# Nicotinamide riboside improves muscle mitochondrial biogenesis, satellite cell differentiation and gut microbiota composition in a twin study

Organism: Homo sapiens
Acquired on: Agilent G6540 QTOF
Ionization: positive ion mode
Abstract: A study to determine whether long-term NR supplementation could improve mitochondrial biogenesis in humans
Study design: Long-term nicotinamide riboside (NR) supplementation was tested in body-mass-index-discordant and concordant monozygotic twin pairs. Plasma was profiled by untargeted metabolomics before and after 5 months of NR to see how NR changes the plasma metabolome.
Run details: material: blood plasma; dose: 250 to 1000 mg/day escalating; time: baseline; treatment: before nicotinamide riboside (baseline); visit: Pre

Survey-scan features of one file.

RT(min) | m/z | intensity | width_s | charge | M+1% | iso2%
2.01 | 1003.579 | 1.3e3 | 4 | - | - | -
2.01 | 540.250 | 8.0e2 | 6 | - | - | -
2.01 | 193.142 | 6.4e2 | 21 | - | - | -
2.01 | 195.147 | 5.5e2 | 11 | - | - | -
2.01 | 703.562 | 4.8e2 | 4 | - | - | -
2.01 | 213.145 | 4.3e2 | 4 | - | - | -
2.01 | 548.332 | 4.3e2 | 6 | - | - | -
2.01 | 528.433 | 4.0e2 | 6 | - | - | -
2.03 | 179.118 | 9.0e2 | 7 | - | - | -
2.03 | 285.296 | 8.1e2 | 9 | - | - | -
2.03 | 142.097 | 6.9e2 | 13 | - | - | -
2.03 | 174.125 | 5.2e2 | 13 | - | - | -
2.03 | 229.196 | 5.2e2 | 7 | - | - | -
2.03 | 601.266 | 5.0e2 | 5 | - | - | -
2.03 | 156.113 | 5.0e2 | 22 | - | - | -
2.03 | 1005.588 | 4.6e2 | 6 | - | - | -
2.03 | 672.528 | 4.4e2 | 12 | - | - | -
2.03 | 356.077 | 4.3e2 | 20 | - | - | -
2.03 | 601.469 | 4.1e2 | 16 | - | - | -
2.04 | 336.315 | 1.1e3 | 16 | - | - | -
2.04 | 372.276 | 4.6e2 | 13 | - | - | -
2.05 | 288.180 | 5.9e2 | 5 | - | - | -
2.05 | 172.956 | 4.5e2 | 6 | - | - | -
2.05 | 119.089 | 4.4e2 | 4 | - | - | -
2.05 | 601.207 | 4.3e2 | 4 | - | - | -
2.05 | 808.585 | 4.0e2 | 9 | - | - | -
2.06 | 285.300 | 8.0e2 | 5 | - | - | -
2.06 | 708.492 | 4.1e2 | 7 | - | - | -
2.06 | 983.606 | 4.1e2 | 4 | - | - | -
2.07 | 534.317 | 1.1e3 | 6 | - | - | -
2.07 | 259.104 | 6.1e2 | 4 | - | - | -
2.07 | 90.935 | 5.2e2 | 30 | - | - | -
2.08 | 180.101 | 1.3e3 | 4 | - | - | -
2.08 | 177.139 | 5.5e2 | 6 | - | - | -
2.08 | 396.329 | 4.5e2 | 12 | - | - | -
2.08 | 169.135 | 4.2e2 | 9 | - | - | -
2.09 | 378.177 | 1.4e3 | 5 | 1 | 40 | -
2.09 | 159.150 | 1.1e3 | 3 | - | - | -
2.09 | 147.077 | 8.1e2 | 5 | - | - | -
2.09 | 311.162 | 7.1e2 | 7 | - | - | -
2.09 | 296.161 | 7.0e2 | 5 | - | - | -
2.09 | 518.263 | 6.4e2 | 5 | 1 | 47 | -
2.09 | 84.044 | 4.8e2 | 4 | - | - | -
2.10 | 248.092 | 2.2e3 | 4 | - | - | -
2.10 | 376.161 | 1.7e3 | 3 | 1 | 19 | -
2.10 | 301.139 | 8.8e2 | 4 | - | - | -
2.10 | 959.610 | 7.9e2 | 3 | - | - | -
2.10 | 224.130 | 6.8e2 | 3 | - | - | -
2.10 | 289.291 | 6.2e2 | 9 | - | - | -
2.10 | 981.590 | 6.1e2 | 4 | 1 | 53 | -
2.10 | 171.149 | 4.7e2 | 8 | - | - | -
2.11 | 129.065 | 8.6e2 | 4 | - | - | -
2.11 | 659.513 | 5.1e2 | 12 | - | - | -
2.11 | 354.202 | 4.8e2 | 4 | - | - | -
2.11 | 232.156 | 4.7e2 | 5 | - | - | -
2.12 | 126.066 | 9.5e2 | 4 | - | - | -
2.12 | 242.222 | 6.6e2 | 9 | - | - | -
2.12 | 162.127 | 6.3e2 | 4 | - | - | -
2.12 | 313.326 | 4.3e2 | 5 | - | - | -
2.12 | 347.316 | 4.2e2 | 12 | - | - | -
2.13 | 316.320 | 8.8e2 | 13 | - | - | -
2.13 | 203.064 | 7.3e2 | 54 | - | - | -
2.13 | 283.175 | 6.3e2 | 16 | - | - | -
2.13 | 148.042 | 6.3e2 | 5 | - | - | -
2.13 | 656.311 | 5.7e2 | 4 | - | - | -
2.13 | 133.076 | 3.9e2 | 7 | - | - | -
2.14 | 274.165 | 7.8e2 | 3 | - | - | -
2.14 | 468.309 | 6.2e2 | 6 | - | - | -
2.14 | 542.428 | 4.4e2 | 9 | - | - | -
2.15 | 664.457 | 1.4e3 | 36 | - | - | -
2.15 | 672.526 | 4.6e2 | 9 | - | - | -
2.16 | 977.561 | 1.1e3 | 3 | 1 | 57 | 29
2.16 | 337.273 | 8.5e2 | 4 | - | - | -
2.16 | 314.182 | 6.6e2 | 3 | - | - | -
2.16 | 381.341 | 6.5e2 | 13 | - | - | -
2.16 | 440.381 | 5.2e2 | 11 | - | - | -
2.16 | 279.161 | 4.8e2 | 18 | - | - | -
2.16 | 372.277 | 4.4e2 | 6 | - | - | -
2.16 | 125.089 | 4.0e2 | 3 | - | - | -
2.17 | 357.687 | 1.2e3 | 4 | 2 | 44 | -
2.17 | 516.247 | 1.2e3 | 5 | - | - | -
2.17 | 522.259 | 7.9e2 | 9 | - | - | -
2.17 | 149.108 | 5.7e2 | 7 | - | - | -
2.17 | 155.118 | 4.4e2 | 11 | - | - | -
2.17 | 333.147 | 4.3e2 | 4 | - | - | -
2.17 | 145.075 | 4.0e2 | 9 | - | - | -
2.18 | 125.107 | 2.3e3 | 110 | - | - | -
2.18 | 567.178 | 5.6e2 | 5 | - | - | -
2.18 | 115.069 | 4.5e2 | 4 | - | - | -
2.18 | 568.184 | 4.2e2 | 6 | - | - | -
2.18 | 708.497 | 4.0e2 | 17 | - | - | -
2.19 | 697.339 | 1.7e3 | 4 | 1 | 49 | -
2.19 | 386.125 | 6.3e2 | 15 | - | - | -
2.19 | 154.097 | 6.0e2 | 6 | - | - | -
2.19 | 760.587 | 5.9e2 | 9 | 1 | 49 | -
2.19 | 931.579 | 5.9e2 | 3 | - | - | -
2.19 | 334.137 | 5.7e2 | 4 | - | - | -
2.19 | 378.329 | 5.7e2 | 5 | - | - | -
2.19 | 206.190 | 4.1e2 | 14 | - | - | -
2.20 | 139.123 | 1.5e3 | 8 | - | - | -
